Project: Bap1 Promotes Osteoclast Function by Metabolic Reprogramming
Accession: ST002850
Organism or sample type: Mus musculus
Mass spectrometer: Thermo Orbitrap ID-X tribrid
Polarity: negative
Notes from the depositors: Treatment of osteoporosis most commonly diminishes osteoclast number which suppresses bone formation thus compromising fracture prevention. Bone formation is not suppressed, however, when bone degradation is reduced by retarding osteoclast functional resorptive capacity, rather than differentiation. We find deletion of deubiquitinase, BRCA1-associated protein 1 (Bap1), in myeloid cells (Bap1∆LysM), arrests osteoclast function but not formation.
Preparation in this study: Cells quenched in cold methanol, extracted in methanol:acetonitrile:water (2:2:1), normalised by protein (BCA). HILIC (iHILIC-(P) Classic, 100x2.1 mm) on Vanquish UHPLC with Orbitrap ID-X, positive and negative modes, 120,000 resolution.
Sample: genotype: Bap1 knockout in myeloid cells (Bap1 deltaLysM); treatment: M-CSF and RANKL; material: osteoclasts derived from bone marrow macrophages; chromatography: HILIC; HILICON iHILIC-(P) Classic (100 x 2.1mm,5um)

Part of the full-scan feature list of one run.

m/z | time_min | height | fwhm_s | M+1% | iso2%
135.895 | 3.41 | 2.2e4 | 34 | - | -
95.980 | 3.41 | 1.9e4 | 24 | - | -
621.323 | 3.41 | 1.2e4 | 9 | 33 | 51
105.019 | 3.41 | 1.1e4 | 46 | - | -
621.314 | 3.41 | 8.5e3 | 11 | 54 | 74
209.934 | 3.41 | 8.0e3 | 67 | - | -
585.346 | 3.41 | 4.9e3 | 9 | 32 | -
148.007 | 3.41 | 4.8e3 | 49 | - | -
264.057 | 3.41 | 4.0e3 | 13 | - | -
585.338 | 3.41 | 3.3e3 | 18 | 48 | -
211.931 | 3.41 | 2.9e3 | 42 | - | -
226.083 | 3.41 | 2.9e3 | 15 | - | -
260.918 | 3.41 | 1.8e3 | 44 | - | -
145.041 | 3.41 | 1.5e3 | 36 | - | -
130.066 | 3.41 | 1.3e3 | 13 | - | -
210.932 | 3.44 | 3.2e4 | 73 | - | -
262.060 | 3.44 | 1.1e4 | 15 | - | -
311.912 | 3.44 | 4.7e3 | 78 | - | -
138.031 | 3.44 | 4.5e3 | 82 | - | -
235.073 | 3.44 | 3.2e3 | 26 | - | -
434.894 | 3.44 | 2.8e3 | 49 | - | -
108.020 | 3.44 | 2.4e3 | 40 | - | -
288.909 | 3.44 | 2.3e3 | 38 | - | -
325.185 | 3.44 | 2.3e3 | 15 | - | -
174.056 | 3.44 | 1.8e3 | 26 | - | -
183.984 | 3.44 | 1.8e3 | 26 | - | -
187.003 | 3.44 | 1.7e3 | 20 | - | -
334.913 | 3.44 | 1.5e3 | 44 | - | -
304.016 | 3.44 | 1.4e3 | 16 | - | -
200.048 | 3.47 | 1.8e4 | 24 | - | -
80.975 | 3.47 | 2.7e3 | 52 | - | -
462.193 | 3.47 | 2.6e3 | 44 | - | -
69.009 | 3.47 | 1.6e3 | 24 | - | -
84.028 | 3.50 | 1.4e3 | 81 | - | -
273.124 | 3.50 | 1.3e3 | 18 | - | -
121.051 | 3.53 | 2.8e4 | 11 | - | -
207.014 | 3.53 | 2.3e4 | 11 | - | -
163.007 | 3.53 | 2.1e4 | 11 | - | -
294.029 | 3.53 | 4.8e3 | 49 | - | -
130.996 | 3.53 | 4.2e3 | 60 | - | -
261.001 | 3.53 | 3.8e3 | 11 | - | -
178.054 | 3.53 | 2.5e3 | 69 | - | -
217.108 | 3.53 | 2.2e3 | 100 | - | -
355.068 | 3.53 | 2.2e3 | 7 | - | -
157.025 | 3.53 | 2.1e3 | 80 | - | -
302.005 | 3.53 | 1.5e3 | 7 | - | -
199.134 | 3.53 | 1.2e3 | 24 | - | -
157.027 | 3.56 | 3.2e4 | 13 | 5 | 35
72.943 | 3.56 | 1.9e4 | 25 | - | -
70.946 | 3.56 | 1.8e4 | 25 | - | -
224.028 | 3.56 | 1.2e4 | 11 | - | -
303.002 | 3.56 | 6.5e3 | 13 | - | -
128.999 | 3.56 | 6.4e3 | 47 | - | -
181.072 | 3.56 | 5.5e3 | 13 | - | -
206.017 | 3.56 | 4.7e3 | 15 | - | -
198.017 | 3.56 | 4.2e3 | 13 | - | -
118.001 | 3.56 | 3.3e3 | 16 | - | -
226.024 | 3.56 | 3.3e3 | 13 | - | -
462.194 | 3.56 | 2.6e3 | 16 | - | -
197.068 | 3.56 | 1.8e3 | 78 | - | -
330.156 | 3.56 | 1.7e3 | 38 | - | -
262.999 | 3.56 | 1.4e3 | 11 | - | -
172.098 | 3.56 | 1.2e3 | 11 | - | -
94.925 | 3.59 | 3.9e4 | 27 | - | -
173.497 | 3.59 | 5.8e3 | 35 | - | -
245.093 | 3.59 | 1.5e3 | 62 | - | -
227.021 | 3.59 | 1.4e3 | 7 | - | -
114.936 | 3.62 | 2.6e4 | 40 | - | -
136.863 | 3.62 | 7.7e3 | 40 | - | -
110.899 | 3.62 | 3.4e3 | 78 | - | -
185.093 | 3.62 | 2.5e3 | 21 | - | -
150.887 | 3.62 | 2.1e3 | 47 | - | -
198.125 | 3.62 | 1.7e3 | 11 | - | -
129.067 | 3.62 | 1.2e3 | 23 | - | -
178.072 | 3.65 | 1.0e4 | 13 | - | -
132.868 | 3.68 | 3.6e4 | 27 | - | -
402.270 | 3.68 | 1.5e4 | 9 | 21 | 63
152.047 | 3.68 | 5.2e3 | 11 | - | -
141.021 | 3.68 | 3.7e3 | 16 | - | -
205.075 | 3.68 | 3.6e3 | 18 | - | -
74.962 | 3.68 | 1.5e3 | 20 | - | -
196.065 | 3.71 | 2.3e4 | 56 | - | -
169.098 | 3.71 | 1.0e4 | 80 | - | -
203.067 | 3.71 | 4.8e3 | 45 | - | -
116.004 | 3.71 | 3.5e3 | 27 | - | -
302.928 | 3.71 | 1.9e3 | 27 | - | -
156.030 | 3.71 | 1.6e3 | 18 | - | -
188.093 | 3.71 | 1.4e3 | 25 | - | -
247.119 | 3.71 | 1.4e3 | 54 | - | -
105.019 | 3.74 | 1.7e4 | 16 | - | -
248.054 | 3.74 | 1.1e4 | 78 | - | -
130.041 | 3.74 | 4.6e3 | 64 | - | -
267.092 | 3.74 | 3.3e3 | 9 | - | -
238.128 | 3.74 | 1.6e3 | 71 | - | -
94.983 | 3.74 | 1.4e3 | 14 | - | -
94.005 | 3.74 | 1.3e3 | 31 | - | -
406.026 | 3.74 | 1.3e3 | 9 | - | -
89.024 | 3.77 | 3.5e4 | 16 | - | -
267.067 | 3.77 | 1.7e4 | 12 | - | -
75.009 | 3.77 | 1.6e4 | 18 | - | -
267.065 | 3.77 | 1.3e4 | 14 | - | -
267.084 | 3.77 | 1.1e4 | 12 | - | -
571.127 | 3.77 | 7.0e3 | 11 | - | -
155.046 | 3.77 | 6.7e3 | 74 | - | -
267.089 | 3.77 | 2.8e3 | 11 | - | -
122.036 | 3.77 | 2.4e3 | 32 | - | -
149.047 | 3.77 | 2.2e3 | 16 | - | -
207.072 | 3.77 | 1.8e3 | 24 | - | -
728.156 | 3.77 | 1.7e3 | 14 | - | -
141.067 | 3.77 | 1.6e3 | 123 | - | -
123.020 | 3.77 | 1.5e3 | 16 | - | -
271.119 | 3.77 | 1.5e3 | 31 | - | -
135.031 | 3.80 | 2.3e4 | 12 | - | -
162.982 | 3.80 | 1.6e4 | 34 | - | -
571.133 | 3.80 | 9.0e3 | 7 | - | -
276.059 | 3.80 | 7.8e3 | 12 | - | -
134.074 | 3.80 | 6.8e3 | 11 | - | -
96.922 | 3.80 | 5.8e3 | 71 | - | -
138.032 | 3.80 | 5.5e3 | 12 | - | -
304.047 | 3.80 | 3.5e3 | 14 | - | -
178.064 | 3.80 | 2.7e3 | 11 | - | -
239.044 | 3.80 | 2.7e3 | 49 | - | -
207.051 | 3.80 | 2.7e3 | 16 | - | -
176.961 | 3.80 | 2.5e3 | 49 | - | -
134.036 | 3.80 | 2.5e3 | 32 | - | -
449.023 | 3.80 | 2.4e3 | 12 | - | -
306.044 | 3.80 | 1.8e3 | 12 | - | -
153.007 | 3.80 | 1.8e3 | 20 | - | -
156.946 | 3.80 | 1.8e3 | 45 | - | -
179.057 | 3.80 | 1.4e3 | 20 | - | -
177.077 | 3.80 | 1.4e3 | 12 | - | -
167.046 | 3.80 | 1.4e3 | 23 | - | -
374.238 | 3.83 | 2.7e4 | 9 | 18 | 71
173.057 | 3.83 | 2.5e4 | 40 | - | -
91.030 | 3.83 | 1.5e4 | 31 | - | -
124.007 | 3.83 | 1.4e4 | 52 | - | -
137.036 | 3.83 | 1.2e4 | 63 | - | -
173.495 | 3.83 | 9.6e3 | 18 | - | -
274.062 | 3.83 | 9.4e3 | 12 | - | -
156.041 | 3.83 | 8.5e3 | 40 | - | -
297.193 | 3.83 | 8.4e3 | 11 | - | -
407.023 | 3.83 | 7.6e3 | 14 | - | -
294.179 | 3.83 | 6.8e3 | 41 | - | -
174.964 | 3.83 | 5.5e3 | 51 | - | -
330.069 | 3.83 | 5.2e3 | 12 | - | -
267.086 | 3.83 | 5.1e3 | 11 | - | -
506.168 | 3.83 | 4.9e3 | 7 | - | -
400.261 | 3.83 | 4.8e3 | 5 | - | -
426.285 | 3.83 | 4.4e3 | 7 | - | -
141.020 | 3.83 | 3.4e3 | 9 | - | -
371.047 | 3.83 | 3.2e3 | 9 | - | -
291.210 | 3.83 | 3.1e3 | 49 | - | -
221.104 | 3.83 | 3.1e3 | 7 | - | -
132.020 | 3.83 | 3.0e3 | 31 | - | -
293.070 | 3.83 | 2.9e3 | 14 | - | -
238.085 | 3.83 | 2.9e3 | 12 | - | -
93.046 | 3.83 | 2.8e3 | 65 | - | -
172.063 | 3.83 | 2.7e3 | 34 | - | -
136.071 | 3.83 | 2.7e3 | 12 | - | -
110.976 | 3.83 | 2.6e3 | 32 | - | -
409.020 | 3.83 | 2.5e3 | 12 | - | -
223.029 | 3.83 | 2.5e3 | 18 | - | -
162.077 | 3.83 | 2.4e3 | 23 | - | -
212.929 | 3.83 | 2.3e3 | 52 | - | -
154.018 | 3.83 | 2.3e3 | 43 | - | -
406.029 | 3.83 | 2.3e3 | 9 | - | -
144.057 | 3.83 | 2.2e3 | 20 | - | -
152.884 | 3.83 | 2.2e3 | 52 | - | -
198.008 | 3.83 | 1.9e3 | 47 | - | -
150.887 | 3.83 | 1.8e3 | 27 | - | -
75.763 | 3.83 | 1.5e3 | 7 | - | -
100.004 | 3.83 | 1.3e3 | 18 | - | -
94.925 | 3.86 | 3.8e4 | 21 | - | -
246.057 | 3.86 | 3.5e4 | 74 | 10 | -
305.018 | 3.86 | 1.8e4 | 29 | 14 | -
276.932 | 3.86 | 1.4e4 | 78 | - | -
252.942 | 3.86 | 1.3e4 | 42 | - | -
75.009 | 3.86 | 1.3e4 | 7 | - | -
123.902 | 3.86 | 1.1e4 | 93 | - | -
140.976 | 3.86 | 9.6e3 | 16 | - | -
329.153 | 3.86 | 6.8e3 | 60 | - | -
504.138 | 3.86 | 5.9e3 | 21 | - | -
199.038 | 3.86 | 4.7e3 | 11 | - | -
313.909 | 3.86 | 4.2e3 | 12 | - | -
275.935 | 3.86 | 4.0e3 | 80 | - | -
205.075 | 3.86 | 3.7e3 | 16 | - | -
277.931 | 3.86 | 3.0e3 | 16 | - | -
253.942 | 3.86 | 2.4e3 | 32 | - | -
78.959 | 3.86 | 2.4e3 | 49 | - | -
336.899 | 3.86 | 2.4e3 | 26 | - | -
355.919 | 3.86 | 2.2e3 | 24 | - | -
282.252 | 3.86 | 2.0e3 | 12 | - | -
328.168 | 3.86 | 2.0e3 | 65 | - | -
320.092 | 3.86 | 1.7e3 | 14 | - | -
397.079 | 3.86 | 1.6e3 | 11 | - | -
185.118 | 3.86 | 1.4e3 | 49 | - | -
265.095 | 3.86 | 1.4e3 | 14 | - | -
131.084 | 3.86 | 1.3e3 | 27 | - | -
170.101 | 3.86 | 1.2e3 | 29 | - | -
504.133 | 3.89 | 5.2e3 | 27 | - | -
251.945 | 3.89 | 3.2e3 | 40 | - | -
234.931 | 3.89 | 2.1e3 | 47 | - | -
234.102 | 3.89 | 2.1e3 | 11 | - | -
309.085 | 3.89 | 1.7e3 | 7 | - | -
93.019 | 3.89 | 1.7e3 | 9 | - | -
215.033 | 3.92 | 1.3e4 | 20 | - | -
142.973 | 3.92 | 1.2e4 | 18 | - | -
217.030 | 3.92 | 4.6e3 | 13 | - | -
581.761 | 3.92 | 3.9e3 | 9 | - | -
98.968 | 3.92 | 2.3e3 | 29 | - | -
231.046 | 3.92 | 1.6e3 | 16 | - | -
105.019 | 3.95 | 2.1e4 | 29 | - | -
137.036 | 3.95 | 8.5e3 | 22 | - | -
229.049 | 3.95 | 5.4e3 | 16 | - | -
460.175 | 3.95 | 2.9e3 | 13 | - | -
356.915 | 3.95 | 2.6e3 | 38 | - | -
141.020 | 3.95 | 2.4e3 | 7 | - | -
196.038 | 3.95 | 2.2e3 | 15 | - | -
433.897 | 3.95 | 1.2e3 | 13 | - | -
93.009 | 3.98 | 2.3e4 | 11 | - | -
140.035 | 3.98 | 1.3e3 | 27 | - | -
75.009 | 4.01 | 1.3e4 | 9 | - | -
254.698 | 4.01 | 7.5e3 | 15 | - | -
197.958 | 4.01 | 6.5e3 | 62 | - | -
501.663 | 4.01 | 6.2e3 | 7 | 44 | -
514.670 | 4.01 | 5.0e3 | 7 | - | -
514.676 | 4.01 | 4.0e3 | 15 | 65 | -
315.023 | 4.01 | 1.9e3 | 9 | - | -
208.993 | 4.01 | 1.4e3 | 15 | - | -
152.002 | 4.04 | 3.0e4 | 7 | - | -
198.954 | 4.04 | 3.0e4 | 47 | - | -
266.090 | 4.04 | 1.2e4 | 9 | - | -
302.066 | 4.04 | 6.7e3 | 11 | - | -
501.668 | 4.04 | 6.3e3 | 11 | 44 | -
132.946 | 4.04 | 4.9e3 | 58 | - | -
108.902 | 4.04 | 4.8e3 | 87 | - | -
331.919 | 4.04 | 4.0e3 | 31 | - | -
595.137 | 4.04 | 3.0e3 | 9 | - | -
304.063 | 4.04 | 2.5e3 | 9 | - | -
356.916 | 4.04 | 2.4e3 | 11 | - | -
205.075 | 4.04 | 2.3e3 | 24 | - | -
434.894 | 4.04 | 2.0e3 | 13 | - | -
320.162 | 4.04 | 2.0e3 | 11 | - | -
154.062 | 4.04 | 1.8e3 | 42 | - | -
426.692 | 4.04 | 1.8e3 | 7 | - | -
94.005 | 4.04 | 1.4e3 | 18 | - | -
194.046 | 4.04 | 1.4e3 | 29 | - | -
111.056 | 4.04 | 1.2e3 | 15 | - | -
105.019 | 4.07 | 2.1e4 | 9 | - | -
168.061 | 4.07 | 1.7e4 | 27 | - | -
89.970 | 4.07 | 9.7e3 | 20 | - | -
222.098 | 4.07 | 7.4e3 | 11 | - | -
260.072 | 4.07 | 7.1e3 | 9 | - | -
595.145 | 4.07 | 5.4e3 | 9 | - | -
330.167 | 4.07 | 2.8e3 | 13 | - | -
215.067 | 4.07 | 2.7e3 | 9 | - | -
96.972 | 4.07 | 2.2e3 | 30 | - | -
417.182 | 4.07 | 1.7e3 | 9 | - | -
185.093 | 4.07 | 1.6e3 | 13 | - | -
258.075 | 4.10 | 2.6e4 | 11 | - | -
142.973 | 4.10 | 1.7e4 | 11 | - | -
360.033 | 4.10 | 7.4e3 | 7 | - | -
179.049 | 4.10 | 5.9e3 | 13 | - | -
236.079 | 4.10 | 4.9e3 | 11 | - | -
254.939 | 4.10 | 4.9e3 | 45 | - | -
141.021 | 4.10 | 3.7e3 | 9 | - | -
199.954 | 4.10 | 3.3e3 | 42 | - | -
283.078 | 4.10 | 3.2e3 | 7 | - | -
362.029 | 4.10 | 2.8e3 | 9 | - | -
359.037 | 4.10 | 2.7e3 | 11 | - | -
326.072 | 4.10 | 2.7e3 | 7 | - | -
173.012 | 4.10 | 2.5e3 | 42 | - | -
325.185 | 4.10 | 1.8e3 | 17 | - | -
200.951 | 4.10 | 1.8e3 | 22 | - | -
192.053 | 4.10 | 1.8e3 | 9 | - | -
331.150 | 4.10 | 1.5e3 | 20 | - | -
158.036 | 4.10 | 1.4e3 | 15 | - | -
256.067 | 4.13 | 2.9e3 | 9 | - | -
219.078 | 4.13 | 2.5e3 | 11 | - | -
253.095 | 4.13 | 2.5e3 | 13 | - | -
94.983 | 4.16 | 1.3e3 | 15 | - | -
342.097 | 4.19 | 1.1e4 | 9 | - | -
350.110 | 4.19 | 9.6e3 | 17 | 19 | -
685.204 | 4.19 | 7.9e3 | 9 | 37 | -
96.977 | 4.19 | 5.6e3 | 26 | - | -
256.094 | 4.19 | 4.7e3 | 9 | - | -
330.041 | 4.19 | 1.4e3 | 7 | - | -
142.973 | 4.22 | 1.9e4 | 6 | - | -
182.057 | 4.22 | 1.7e4 | 9 | - | -
350.108 | 4.22 | 1.6e4 | 19 | 11 | -
686.144 | 4.22 | 1.3e4 | 7 | - | -
686.136 | 4.22 | 1.2e4 | 7 | - | -
342.567 | 4.22 | 7.9e3 | 7 | - | -
447.210 | 4.22 | 3.4e3 | 11 | - | -
153.030 | 4.22 | 2.4e3 | 40 | - | -
169.087 | 4.22 | 1.5e3 | 9 | - | -
138.067 | 4.22 | 1.4e3 | 15 | - | -
124.007 | 4.25 | 3.9e4 | 7 | - | -
152.002 | 4.25 | 2.0e4 | 7 | - | -
278.055 | 4.25 | 1.8e4 | 13 | 7 | 32
425.126 | 4.25 | 6.7e3 | 13 | - | -
172.098 | 4.25 | 1.3e3 | 17 | - | -
160.842 | 4.25 | 1.3e3 | 9 | - | -
148.044 | 4.29 | 2.5e4 | 7 | - | -
243.062 | 4.29 | 1.1e4 | 11 | - | -
123.949 | 4.29 | 9.2e3 | 26 | - | -
208.029 | 4.29 | 5.5e3 | 7 | - | -
331.126 | 4.29 | 4.8e3 | 7 | - | -
226.083 | 4.29 | 4.1e3 | 7 | - | -
425.123 | 4.29 | 3.8e3 | 11 | - | -
188.093 | 4.29 | 1.3e3 | 11 | - | -
187.098 | 4.32 | 3.3e4 | 9 | 8 | -
174.060 | 4.32 | 1.4e4 | 9 | - | -
125.946 | 4.32 | 1.0e4 | 24 | - | -
74.940 | 4.32 | 6.3e3 | 33 | - | -
238.039 | 4.32 | 4.8e3 | 7 | - | -
127.943 | 4.32 | 3.2e3 | 26 | - | -
383.103 | 4.32 | 2.6e3 | 13 | - | -
125.097 | 4.32 | 2.5e3 | 6 | - | -
110.917 | 4.32 | 1.9e3 | 24 | - | -
132.030 | 4.35 | 3.9e4 | 9 | - | -
132.868 | 4.35 | 3.3e4 | 19 | - | -
87.973 | 4.35 | 2.7e4 | 19 | - | -
184.020 | 4.35 | 2.1e4 | 13 | - | -
132.954 | 4.35 | 1.1e4 | 15 | - | -
108.920 | 4.35 | 5.8e3 | 22 | - | -
241.120 | 4.35 | 4.6e3 | 7 | - | -
91.967 | 4.35 | 3.4e3 | 19 | - | -
221.082 | 4.35 | 2.2e3 | 11 | - | -
173.968 | 4.35 | 1.7e3 | 42 | - | -
180.067 | 4.35 | 1.5e3 | 23 | - | -
142.973 | 4.38 | 3.4e4 | 15 | - | -
140.976 | 4.38 | 3.1e4 | 22 | - | -
162.982 | 4.38 | 3.0e4 | 31 | 11 | -
136.033 | 4.38 | 2.2e4 | 9 | - | -
89.970 | 4.38 | 1.8e4 | 17 | - | -
342.097 | 4.38 | 1.7e4 | 7 | 35 | -
195.976 | 4.38 | 1.3e4 | 20 | - | -
242.078 | 4.38 | 1.1e4 | 11 | - | -
319.097 | 4.38 | 1.0e4 | 7 | - | -
193.979 | 4.38 | 1.0e4 | 13 | - | -
144.970 | 4.38 | 9.3e3 | 19 | - | -
164.012 | 4.38 | 9.0e3 | 26 | - | -
288.779 | 4.38 | 8.0e3 | 49 | - | -
149.045 | 4.38 | 7.8e3 | 13 | - | -
293.115 | 4.38 | 7.7e3 | 7 | - | -
410.113 | 4.38 | 7.5e3 | 7 | - | -
197.973 | 4.38 | 6.9e3 | 15 | - | -
106.923 | 4.38 | 5.6e3 | 22 | - | -
192.553 | 4.38 | 5.6e3 | 5 | - | -
96.972 | 4.38 | 5.2e3 | 31 | - | -
112.999 | 4.38 | 5.0e3 | 75 | - | -
346.161 | 4.38 | 4.2e3 | 11 | - | -
214.028 | 4.38 | 4.0e3 | 22 | - | -
166.009 | 4.38 | 3.1e3 | 24 | - | -
290.776 | 4.38 | 2.9e3 | 15 | - | -
319.240 | 4.38 | 2.8e3 | 9 | - | -
408.098 | 4.38 | 2.5e3 | 14 | - | -
443.189 | 4.38 | 2.1e3 | 7 | - | -
585.344 | 4.38 | 2.0e3 | 29 | - | -
290.088 | 4.41 | 3.6e4 | 7 | - | -
148.044 | 4.41 | 3.0e4 | 9 | - | -
239.004 | 4.41 | 2.9e4 | 7 | - | -
382.082 | 4.41 | 2.8e4 | 7 | - | -
302.136 | 4.41 | 2.2e4 | 9 | - | -
134.865 | 4.41 | 2.0e4 | 87 | - | -
189.035 | 4.41 | 1.8e4 | 9 | - | -
163.025 | 4.41 | 1.6e4 | 9 | - | -
396.098 | 4.41 | 1.6e4 | 9 | - | -
165.039 | 4.41 | 1.6e4 | 7 | - | -
245.114 | 4.41 | 1.4e4 | 7 | - | -
227.104 | 4.41 | 1.4e4 | 9 | - | -
433.194 | 4.41 | 9.9e3 | 7 | - | -
134.866 | 4.41 | 9.3e3 | 80 | - | -
136.863 | 4.41 | 9.1e3 | 49 | - | -
239.059 | 4.41 | 8.3e3 | 5 | - | -
238.007 | 4.41 | 6.9e3 | 7 | - | -
685.195 | 4.41 | 6.8e3 | 22 | - | -
135.033 | 4.41 | 6.5e3 | 9 | - | -
118.992 | 4.41 | 5.5e3 | 16 | - | -
167.045 | 4.41 | 5.3e3 | 13 | - | -
316.151 | 4.41 | 5.3e3 | 14 | - | -
68.996 | 4.41 | 5.0e3 | 24 | - | -
262.039 | 4.41 | 4.9e3 | 7 | - | -
207.051 | 4.41 | 4.1e3 | 13 | - | -
126.003 | 4.41 | 3.7e3 | 13 | - | -
179.054 | 4.41 | 2.8e3 | 14 | - | -
138.860 | 4.41 | 2.7e3 | 9 | - | -
103.004 | 4.41 | 2.4e3 | 22 | - | -
78.959 | 4.41 | 2.4e3 | 29 | - | -
342.142 | 4.41 | 2.2e3 | 11 | - | -
132.868 | 4.44 | 3.9e4 | 5 | - | -
110.976 | 4.44 | 3.6e4 | 5 | - | -
75.009 | 4.44 | 3.3e4 | 18 | - | -
136.892 | 4.44 | 3.1e4 | 22 | - | -
179.023 | 4.44 | 2.8e4 | 5 | - | -
88.004 | 4.44 | 2.3e4 | 13 | - | -
116.035 | 4.44 | 2.0e4 | 49 | - | -
117.019 | 4.44 | 1.9e4 | 42 | - | -
102.020 | 4.44 | 1.7e4 | 48 | - | -
